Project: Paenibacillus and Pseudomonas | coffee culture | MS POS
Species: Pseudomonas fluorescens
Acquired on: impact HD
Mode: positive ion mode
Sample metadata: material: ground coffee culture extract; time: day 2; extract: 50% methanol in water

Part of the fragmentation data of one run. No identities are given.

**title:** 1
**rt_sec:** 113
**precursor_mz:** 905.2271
# Mass,I(rel)
163.0058,100
164.0094,10
195.0604,7
374.0646,44
551.1256,33
551.6252,13
552.1287,9
585.1111,10
747.1478,28
748.1544,7

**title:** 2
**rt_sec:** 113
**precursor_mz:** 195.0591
# Mass,I(rel)
83.0112,5
108.9965,5
110.0284,24
123.0026,12
138.0289,100
139.0316,6
195.0592,30

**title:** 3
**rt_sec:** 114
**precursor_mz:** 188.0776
# Mass,I(rel)
94.0185,8
95.0029,8
107.0292,18
125.0070,4
130.0268,4
131.0341,4
144.0443,52
145.0501,10
172.0437,6
188.0777,100

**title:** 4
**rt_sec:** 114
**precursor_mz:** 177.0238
# Mass,I(rel)
88.9912,25
106.0207,18
107.0292,16
116.9919,16
120.0401,87
132.0414,18
133.0130,15
134.0218,100
147.0306,17
148.0378,15

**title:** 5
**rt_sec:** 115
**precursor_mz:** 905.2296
# Mass,I(rel)
163.0058,100
164.0091,11
195.0585,12
374.0660,36
375.0683,6
551.1255,25
551.6248,14
585.1108,8
747.1505,27
748.1565,11

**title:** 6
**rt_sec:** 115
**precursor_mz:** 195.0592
# Mass,I(rel)
83.0115,7
108.9967,3
110.0284,22
123.0026,13
138.0290,100
139.0317,6
195.0594,31

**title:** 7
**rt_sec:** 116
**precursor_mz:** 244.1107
# Mass,I(rel)
83.9960,4
123.0046,4
163.0048,3
186.0611,18
187.0671,5
214.0603,100
215.0645,13
229.0855,69
230.0901,8
244.1113,39

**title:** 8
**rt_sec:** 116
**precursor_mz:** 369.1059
# Mass,I(rel)
116.9918,12
135.0051,2
144.9922,64
145.9959,7
149.0247,10
163.0057,23
164.0094,2
177.0236,100
178.0271,11
195.0584,3

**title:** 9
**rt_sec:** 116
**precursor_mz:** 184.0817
# Mass,I(rel)
79.0047,13
94.0176,8
103.0097,15
105.0264,100
106.0273,11
107.0300,26
131.0328,6
144.0436,48
158.0601,8
172.0468,9

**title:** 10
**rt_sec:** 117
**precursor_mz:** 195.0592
# Mass,I(rel)
83.0114,7
108.9966,4
110.0283,24
123.0025,15
138.0289,100
139.0316,5
195.0594,31

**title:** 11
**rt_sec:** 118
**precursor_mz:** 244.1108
# Mass,I(rel)
83.9959,4
86.0479,4
158.0617,3
186.0616,17
187.0669,3
214.0603,100
215.0637,16
229.0854,74
230.0881,9
244.1102,40

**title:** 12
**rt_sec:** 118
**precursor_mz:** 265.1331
# Mass,I(rel)
95.9989,32
120.0389,28
135.0072,23
135.0546,24
144.9923,25
157.0419,30
158.0258,22
163.0055,100
175.0552,21
207.0374,89

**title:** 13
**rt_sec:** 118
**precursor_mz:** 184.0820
# Mass,I(rel)
79.0035,26
91.0076,16
95.0025,22
103.0092,19
105.0265,100
107.0304,33
118.9790,13
125.0049,13
137.0305,12
144.0445,78

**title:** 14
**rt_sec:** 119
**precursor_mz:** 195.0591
# Mass,I(rel)
83.0116,7
108.9969,4
110.0282,21
123.0024,13
138.0289,100
139.0321,5
195.0592,29

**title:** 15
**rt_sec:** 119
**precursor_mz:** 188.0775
# Mass,I(rel)
94.0186,8
95.0029,10
107.0294,20
125.0075,5
130.0268,4
131.0341,5
144.0444,63
145.0502,11
172.0446,7
188.0776,100

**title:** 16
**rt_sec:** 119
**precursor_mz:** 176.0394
# Mass,I(rel)
80.9840,13
108.0011,100
109.0072,9
120.0400,12
126.0150,8
133.0139,33
134.0215,15
146.0238,20
148.0404,13
176.0395,59

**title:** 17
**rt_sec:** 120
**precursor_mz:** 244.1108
# Mass,I(rel)
83.9962,5
86.0478,4
186.0617,22
187.0649,3
214.0601,100
215.0632,13
229.0855,70
230.0897,8
242.0936,3
244.1107,34

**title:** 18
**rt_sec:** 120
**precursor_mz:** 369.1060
# Mass,I(rel)
116.9919,10
144.9920,48
145.9963,6
147.0076,4
149.0243,7
163.0057,15
177.0237,100
178.0268,10

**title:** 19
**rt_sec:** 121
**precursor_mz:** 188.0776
# Mass,I(rel)
94.0189,6
95.0033,8
107.0295,22
125.0071,5
130.0256,4
131.0339,6
144.0445,64
145.0513,11
172.0443,8
188.0775,100

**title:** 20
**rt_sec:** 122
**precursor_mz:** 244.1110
# Mass,I(rel)
83.9961,5
86.0484,6
123.0025,4
149.0704,5
186.0616,20
214.0600,100
215.0633,14
229.0854,67
230.0882,10
244.1102,45

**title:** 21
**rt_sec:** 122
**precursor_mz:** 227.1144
# Mass,I(rel)
86.0117,60
114.0118,35
114.0499,49
121.0233,37
136.0739,34
164.0749,41
170.0362,44
199.1156,27
215.0692,36
227.1132,100

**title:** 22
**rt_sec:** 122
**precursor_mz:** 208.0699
# Mass,I(rel)
91.0076,32
119.0087,57
136.0396,12
147.0083,100
148.0090,9
148.0386,9
164.0744,29
206.0531,11
206.0887,9
208.0696,9

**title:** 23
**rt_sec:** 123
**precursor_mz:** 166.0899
# Mass,I(rel)
91.0066,6
95.9987,100
97.0013,6
108.0034,5
136.0377,6
146.0256,6
148.0402,14
151.0636,6
164.0728,11
166.0900,28

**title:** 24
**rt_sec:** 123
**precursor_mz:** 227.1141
# Mass,I(rel)
86.0118,85
114.0125,32
114.0493,45
124.0249,28
136.0740,29
159.0209,25
164.0732,56
170.0379,30
215.0692,44
227.1142,100

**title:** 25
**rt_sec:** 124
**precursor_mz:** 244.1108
# Mass,I(rel)
83.9959,5
86.0487,6
108.0012,6
149.0714,5
186.0611,23
214.0603,100
215.0635,15
229.0854,73
230.0885,11
244.1105,44

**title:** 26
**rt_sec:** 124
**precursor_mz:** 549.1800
# Mass,I(rel)
138.0285,3
163.0058,27
164.0094,3
195.0590,100
196.0622,10

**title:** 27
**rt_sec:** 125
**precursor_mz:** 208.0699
# Mass,I(rel)
91.0073,17
119.0083,62
120.0113,6
138.0177,9
146.0240,6
147.0081,100
148.0106,11
148.0393,6
164.0751,6
190.0576,5

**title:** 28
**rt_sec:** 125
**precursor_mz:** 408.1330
# Mass,I(rel)
195.0590,94
196.0616,13
204.0363,9
217.0445,17
223.0436,7
232.0484,64
241.0544,100
320.0915,48
406.1392,7
406.1713,6

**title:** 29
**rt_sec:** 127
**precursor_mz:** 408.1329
# Mass,I(rel)
195.0590,72
196.0621,7
204.0362,9
210.0494,5
217.0436,30
223.0419,5
232.0487,63
235.0558,9
241.0541,100
320.0915,43

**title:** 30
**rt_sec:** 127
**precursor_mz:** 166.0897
# Mass,I(rel)
95.9984,100
120.0401,7
122.0206,6
123.0260,6
124.0346,9
136.0370,15
148.0399,10
150.0561,10
164.0358,6
166.0907,21

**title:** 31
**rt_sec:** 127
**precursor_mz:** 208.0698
# Mass,I(rel)
91.0076,24
119.0082,78
134.0210,9
138.0178,13
147.0082,100
147.0310,10
148.0114,11
148.0404,11
151.0274,18
206.0537,9

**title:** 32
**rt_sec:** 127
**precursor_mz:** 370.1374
# Mass,I(rel)
119.0081,5
144.9924,3
147.0083,100
148.0119,12
163.0060,10
177.0237,8
195.0587,9
208.0701,11
209.0728,2
368.1369,2

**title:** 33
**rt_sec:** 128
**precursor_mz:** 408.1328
# Mass,I(rel)
195.0589,61
196.0621,8
204.0362,10
210.0507,6
217.0435,41
223.0426,6
232.0486,66
235.0564,9
241.0544,100
320.0922,42

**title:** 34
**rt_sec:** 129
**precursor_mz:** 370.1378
# Mass,I(rel)
119.0075,4
144.9921,3
147.0081,100
148.0118,11
163.0061,10
177.0235,6
195.0589,11
208.0698,14
209.0719,2

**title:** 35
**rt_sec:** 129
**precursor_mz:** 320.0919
# Mass,I(rel)
95.9996,18
195.0592,42
232.0474,15
241.0543,19
260.0731,18
300.1048,23
302.0869,15
303.1114,15
318.0834,20
318.1204,100

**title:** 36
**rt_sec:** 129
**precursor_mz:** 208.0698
# Mass,I(rel)
91.0063,22
119.0076,63
146.0232,18
147.0081,100
148.0388,16
151.0279,39
160.0407,17
162.0571,19
164.0752,18
206.0534,18

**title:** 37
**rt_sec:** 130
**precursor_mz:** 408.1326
# Mass,I(rel)
195.0591,73
196.0625,8
204.0362,8
217.0437,33
223.0407,6
232.0483,67
235.0570,8
241.0542,100
287.0481,6
320.0918,41

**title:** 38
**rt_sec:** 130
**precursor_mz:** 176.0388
# Mass,I(rel)
108.0010,100
120.0400,69
132.0431,17
133.0137,27
134.0212,60
146.0238,16
147.0316,41
148.0395,34
174.0601,29
176.0400,64

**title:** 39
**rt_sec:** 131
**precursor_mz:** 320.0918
# Mass,I(rel)
120.0402,10
195.0586,36
232.0490,13
241.0534,14
260.0712,12
300.1055,24
302.0838,13
302.1169,13
318.1186,100
318.1532,53

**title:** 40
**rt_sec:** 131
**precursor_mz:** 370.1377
# Mass,I(rel)
119.0083,3
144.9923,7
147.0083,100
148.0111,11
163.0053,7
177.0240,9
195.0591,16
197.1004,4
208.0705,13
368.1375,3

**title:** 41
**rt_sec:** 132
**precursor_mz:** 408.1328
# Mass,I(rel)
138.0293,6
195.0591,94
196.0612,11
204.0358,10
217.0446,22
223.0418,7
232.0484,63
241.0543,100
242.0570,7
320.0919,41

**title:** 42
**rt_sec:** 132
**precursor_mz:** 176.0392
# Mass,I(rel)
108.0014,100
120.0399,73
132.0421,26
133.0142,35
134.0216,69
146.0245,20
147.0319,55
148.0396,40
174.0596,34
176.0392,70

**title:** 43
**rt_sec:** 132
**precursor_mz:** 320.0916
# Mass,I(rel)
95.9984,17
190.0545,14
195.0576,39
272.1105,17
300.1053,30
302.1241,19
304.1046,16
318.0801,20
318.1208,100
318.1482,80

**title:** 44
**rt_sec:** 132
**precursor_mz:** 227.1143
# Mass,I(rel)
134.0470,21
136.0617,53
137.0693,79
148.0637,37
149.0716,100
161.0747,48
163.0898,87
191.0893,64
209.1018,25
227.1141,29

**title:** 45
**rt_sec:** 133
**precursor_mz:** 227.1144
# Mass,I(rel)
136.0620,31
137.0698,96
148.0635,29
149.0719,100
161.0733,39
163.0900,82
165.0696,22
191.0894,51
209.1009,18
227.1126,23

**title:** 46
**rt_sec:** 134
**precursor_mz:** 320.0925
# Mass,I(rel)
95.9976,12
195.0583,26
258.0909,10
272.1053,10
300.1066,16
301.1031,11
302.0857,12
302.1230,15
318.1200,100
318.1478,65

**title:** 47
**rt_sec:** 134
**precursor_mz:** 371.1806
# Mass,I(rel)
86.0478,14
144.9925,30
147.0083,100
147.0411,18
148.0121,11
163.0058,16
177.0240,51
195.0590,44
197.1005,28
208.0702,12

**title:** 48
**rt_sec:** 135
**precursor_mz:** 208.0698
# Mass,I(rel)
119.0069,44
147.0084,100
160.0424,62
162.0579,47
164.0374,60
164.0731,47
190.0567,43
206.0544,64
206.0910,53
208.0697,69

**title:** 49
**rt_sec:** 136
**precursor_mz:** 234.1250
# Mass,I(rel)
108.0015,39
122.0194,61
146.0253,50
148.0404,39
160.0425,51
188.0416,35
190.0562,47
232.0717,100
232.1097,67
234.1250,71

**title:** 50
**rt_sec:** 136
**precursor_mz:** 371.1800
# Mass,I(rel)
83.9958,12
86.0487,16
138.0278,13
144.9928,28
147.0084,100
147.0405,23
177.0237,61
195.0596,85
197.0997,43
208.0708,14

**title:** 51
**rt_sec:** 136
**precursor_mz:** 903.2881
# Mass,I(rel)
163.0058,11
195.0593,100
196.0607,8
217.0446,3
233.0227,4
283.0412,9
325.0563,12
343.0672,5
517.1323,10
518.1340,2

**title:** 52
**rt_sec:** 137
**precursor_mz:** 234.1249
# Mass,I(rel)
108.0008,39
122.0197,56
137.0219,48
148.0408,37
160.0419,58
190.0563,35
217.0458,34
232.0724,100
232.1087,60
234.1247,86

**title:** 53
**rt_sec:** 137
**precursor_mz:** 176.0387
# Mass,I(rel)
108.0012,64
120.0402,80
132.0420,22
133.0138,54
134.0216,87
146.0234,25
147.0319,37
148.0401,73
174.0602,30
176.0391,100

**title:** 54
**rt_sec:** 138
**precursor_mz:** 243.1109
# Mass,I(rel)
83.9960,55
86.0484,49
98.9291,23
123.0048,19
136.0369,18
186.0623,36
198.0620,20
214.0603,100
215.0635,19
229.0856,75

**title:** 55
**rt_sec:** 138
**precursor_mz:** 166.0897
# Mass,I(rel)
94.0184,33
95.9988,97
123.0278,100
124.0351,26
136.0371,22
137.0449,23
146.0228,36
148.0394,36
164.0742,36
166.0910,53

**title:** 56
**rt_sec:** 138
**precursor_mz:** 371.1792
# Mass,I(rel)
86.0486,11
129.0268,13
138.0292,13
147.0081,100
147.0409,16
148.0121,14
177.0233,22
195.0587,85
197.1009,36
208.0702,12

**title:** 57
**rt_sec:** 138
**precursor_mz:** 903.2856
# Mass,I(rel)
163.0057,12
195.0590,100
196.0615,8
233.0205,4
283.0406,9
301.0546,5
325.0568,14
341.0515,4
343.0672,6
517.1287,14

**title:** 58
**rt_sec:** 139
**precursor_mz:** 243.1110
# Mass,I(rel)
83.9956,90
86.0483,80
98.9300,17
107.0296,16
132.0636,17
158.0613,17
186.0620,43
198.0616,20
214.0606,100
229.0851,62

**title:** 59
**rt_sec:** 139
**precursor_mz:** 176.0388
# Mass,I(rel)
108.0010,89
120.0398,100
132.0423,35
133.0135,82
134.0216,98
146.0244,37
147.0308,44
148.0394,49
174.0599,50
176.0395,68

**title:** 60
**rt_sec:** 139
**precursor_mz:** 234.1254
# Mass,I(rel)
108.0006,36
109.0081,35
122.0190,46
148.0400,52
160.0412,65
162.0590,42
188.0425,35
232.0726,100
232.1088,72
234.1248,48
